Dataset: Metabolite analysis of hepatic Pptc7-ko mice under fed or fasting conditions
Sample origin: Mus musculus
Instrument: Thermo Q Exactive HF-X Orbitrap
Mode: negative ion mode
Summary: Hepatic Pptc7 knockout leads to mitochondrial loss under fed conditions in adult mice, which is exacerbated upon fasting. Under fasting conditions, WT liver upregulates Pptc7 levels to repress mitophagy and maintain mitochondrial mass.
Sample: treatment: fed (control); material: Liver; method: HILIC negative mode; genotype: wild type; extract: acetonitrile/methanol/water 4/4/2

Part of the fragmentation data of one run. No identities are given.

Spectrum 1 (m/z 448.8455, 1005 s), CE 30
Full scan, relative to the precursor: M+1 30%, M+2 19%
m/e:
412.8249
Abundance:
100

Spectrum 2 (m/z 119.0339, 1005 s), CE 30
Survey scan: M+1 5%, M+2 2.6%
m/e:
89.1229 64.8822 83.0220 59.0632
Abundance:
100 91 87 84

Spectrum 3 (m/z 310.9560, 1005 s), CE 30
m/e:
274.8807 292.8913
Abundance:
100 55

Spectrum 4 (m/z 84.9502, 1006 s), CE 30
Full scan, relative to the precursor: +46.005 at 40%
m/e:
84.9501 68.9552
Abundance:
100 3

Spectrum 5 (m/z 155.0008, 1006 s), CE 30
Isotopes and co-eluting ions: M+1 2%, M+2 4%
m/e:
59.0127
Abundance:
100

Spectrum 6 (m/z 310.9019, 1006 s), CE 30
m/e:
274.8807 292.8913
Abundance:
100 55

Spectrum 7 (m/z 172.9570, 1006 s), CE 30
m/e:
154.9465 172.9571
Abundance:
100 13

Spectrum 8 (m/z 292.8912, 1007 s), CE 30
m/e:
274.8807 292.8913 232.9243
Abundance:
100 25 21

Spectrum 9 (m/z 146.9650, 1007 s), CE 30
m/e:
61.9872 56.0615 62.9903 144.1012
Abundance:
100 10 10 10

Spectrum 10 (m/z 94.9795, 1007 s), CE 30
m/e:
76.9690 94.9796
Abundance:
100 26

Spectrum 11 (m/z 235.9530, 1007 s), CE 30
m/e:
61.9872
Abundance:
100

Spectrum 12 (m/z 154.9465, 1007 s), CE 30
m/e:
59.0128 154.9464
Abundance:
100 20

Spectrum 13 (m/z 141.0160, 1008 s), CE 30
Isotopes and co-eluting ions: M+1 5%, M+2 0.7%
m/e:
59.0127 124.5811 107.2877 95.3019 80.8296 52.7208 123.4566 132.1344 109.5889 62.5954
Abundance:
100 19 18 18 18 17 16 16 16 16

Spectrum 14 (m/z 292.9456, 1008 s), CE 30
m/e:
274.8808 232.9243
Abundance:
100 20

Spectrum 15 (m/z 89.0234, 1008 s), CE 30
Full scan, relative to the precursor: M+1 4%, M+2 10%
m/e:
89.0234 71.0126 87.0076
Abundance:
100 3 2

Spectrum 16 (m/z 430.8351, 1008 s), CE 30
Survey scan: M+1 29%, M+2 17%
m/e:
412.8250
Abundance:
100

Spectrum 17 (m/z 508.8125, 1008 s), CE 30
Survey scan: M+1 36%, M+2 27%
m/e:
508.8125 490.8019 412.8253
Abundance:
100 44 4

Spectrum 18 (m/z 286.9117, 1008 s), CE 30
m/e:
232.9243
Abundance:
100

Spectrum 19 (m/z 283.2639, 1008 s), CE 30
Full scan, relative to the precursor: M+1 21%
m/e:
283.2641 201.0248
Abundance:
100 1

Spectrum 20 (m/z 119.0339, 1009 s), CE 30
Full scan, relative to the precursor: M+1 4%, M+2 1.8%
m/e:
55.9615 85.8876 77.9810 50.0023 87.9295
Abundance:
100 97 96 84 82

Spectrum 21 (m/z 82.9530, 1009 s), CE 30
m/e:
82.9531 66.9581
Abundance:
100 4

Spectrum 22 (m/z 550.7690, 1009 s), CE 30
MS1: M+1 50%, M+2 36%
m/e:
550.7691 532.7582 274.8810 508.8121 227.9177
Abundance:
100 54 10 3 2

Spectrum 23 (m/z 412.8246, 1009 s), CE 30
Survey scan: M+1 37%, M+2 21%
m/e:
412.8246 82.9531 370.8682
Abundance:
100 3 1

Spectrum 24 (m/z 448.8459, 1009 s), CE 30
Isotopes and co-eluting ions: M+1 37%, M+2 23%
m/e:
412.8248
Abundance:
100

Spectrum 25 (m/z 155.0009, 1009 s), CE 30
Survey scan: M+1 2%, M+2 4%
m/e:
59.0127
Abundance:
100

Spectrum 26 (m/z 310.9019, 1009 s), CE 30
m/e:
274.8809 292.8914
Abundance:
100 56

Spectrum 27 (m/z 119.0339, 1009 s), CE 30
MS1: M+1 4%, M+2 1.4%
m/e:
105.7100 91.7349 69.0986 61.9873 52.7182 79.4337
Abundance:
100 96 95 92 89 88

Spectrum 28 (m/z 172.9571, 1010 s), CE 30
m/e:
154.9465 172.9572
Abundance:
100 13

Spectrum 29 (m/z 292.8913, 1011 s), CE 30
m/e:
274.8807 292.8913 232.9243
Abundance:
100 24 20

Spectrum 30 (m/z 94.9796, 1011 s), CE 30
m/e:
76.9690 94.9796
Abundance:
100 25

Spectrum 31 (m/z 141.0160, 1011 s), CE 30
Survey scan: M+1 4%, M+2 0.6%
m/e:
59.0127 77.5181 56.5061 64.5746 68.3580 112.1102 55.1460 55.7818 138.4783 83.0793
Abundance:
100 30 27 25 25 24 24 24 24 23

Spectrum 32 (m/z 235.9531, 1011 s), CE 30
m/e:
61.9872
Abundance:
100

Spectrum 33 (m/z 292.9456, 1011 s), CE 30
m/e:
274.8806 232.9241
Abundance:
100 19

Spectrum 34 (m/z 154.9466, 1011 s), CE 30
m/e:
59.0127 154.9465
Abundance:
100 24

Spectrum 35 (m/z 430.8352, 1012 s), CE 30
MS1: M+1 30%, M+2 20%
m/e:
412.8246
Abundance:
100

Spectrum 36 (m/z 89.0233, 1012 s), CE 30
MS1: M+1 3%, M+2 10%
m/e:
89.0234 71.0128 60.9920 87.0079 64.9610
Abundance:
100 3 2 2 1

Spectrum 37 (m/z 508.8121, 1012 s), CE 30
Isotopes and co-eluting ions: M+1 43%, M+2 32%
m/e:
508.8126 490.8020 412.8245
Abundance:
100 38 4

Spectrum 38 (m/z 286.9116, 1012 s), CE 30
m/e:
232.9243
Abundance:
100

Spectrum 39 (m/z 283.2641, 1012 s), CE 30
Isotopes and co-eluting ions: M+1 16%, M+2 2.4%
m/e:
283.2640 201.0249
Abundance:
100 2

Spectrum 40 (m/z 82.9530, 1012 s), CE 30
m/e:
82.9530 66.9581
Abundance:
100 4

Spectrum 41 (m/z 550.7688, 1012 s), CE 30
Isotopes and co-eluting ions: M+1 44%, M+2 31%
m/e:
550.7689 532.7581 274.8808 226.8887 300.0600 508.8121
Abundance:
100 63 10 4 3 3

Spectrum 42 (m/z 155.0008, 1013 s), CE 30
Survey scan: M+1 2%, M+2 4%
m/e:
59.0127
Abundance:
100

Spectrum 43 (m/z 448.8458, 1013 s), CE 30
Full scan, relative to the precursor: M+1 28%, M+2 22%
m/e:
412.8247
Abundance:
100

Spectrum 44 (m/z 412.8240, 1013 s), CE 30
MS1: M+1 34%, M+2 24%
m/e:
412.8248 82.9531 370.8679
Abundance:
100 3 1

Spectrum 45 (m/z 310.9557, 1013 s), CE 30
m/e:
274.8807 292.8913
Abundance:
100 55

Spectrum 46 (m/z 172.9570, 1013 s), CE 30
m/e:
154.9464 172.9571
Abundance:
100 12

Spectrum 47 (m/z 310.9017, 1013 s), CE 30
m/e:
274.8807 292.8913
Abundance:
100 56

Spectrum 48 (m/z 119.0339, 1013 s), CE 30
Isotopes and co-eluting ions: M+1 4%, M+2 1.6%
m/e:
90.0948 82.5503 56.9895 83.4229 101.3100 63.5355 92.5913 54.1723 57.6293
Abundance:
100 88 86 85 81 80 78 74 72

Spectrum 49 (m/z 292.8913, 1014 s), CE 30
m/e:
274.8808 292.8914 232.9244
Abundance:
100 25 20

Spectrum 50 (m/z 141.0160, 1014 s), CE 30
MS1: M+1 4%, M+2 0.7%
m/e:
59.0127 106.8766 66.8907 119.0599
Abundance:
100 27 26 25

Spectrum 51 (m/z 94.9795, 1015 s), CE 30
m/e:
76.9690 94.9796
Abundance:
100 26

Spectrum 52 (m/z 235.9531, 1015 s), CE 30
m/e:
61.9872
Abundance:
100

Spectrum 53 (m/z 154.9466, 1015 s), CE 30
m/e:
59.0127 154.9465
Abundance:
100 26

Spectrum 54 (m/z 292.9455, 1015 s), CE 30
m/e:
274.8807 232.9243
Abundance:
100 21

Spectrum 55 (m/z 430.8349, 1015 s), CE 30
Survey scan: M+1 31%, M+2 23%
m/e:
412.8249
Abundance:
100

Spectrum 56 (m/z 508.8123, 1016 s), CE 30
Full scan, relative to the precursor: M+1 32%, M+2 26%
m/e:
508.8128 490.8021 412.8246
Abundance:
100 44 5

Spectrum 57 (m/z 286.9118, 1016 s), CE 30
m/e:
232.9243
Abundance:
100

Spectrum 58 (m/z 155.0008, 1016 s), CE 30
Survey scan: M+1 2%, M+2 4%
m/e:
59.0127
Abundance:
100

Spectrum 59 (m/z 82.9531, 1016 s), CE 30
m/e:
82.9530 66.9581
Abundance:
100 3

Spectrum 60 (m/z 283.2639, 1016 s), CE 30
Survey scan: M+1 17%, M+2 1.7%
m/e:
283.2641 201.0248
Abundance:
100 1
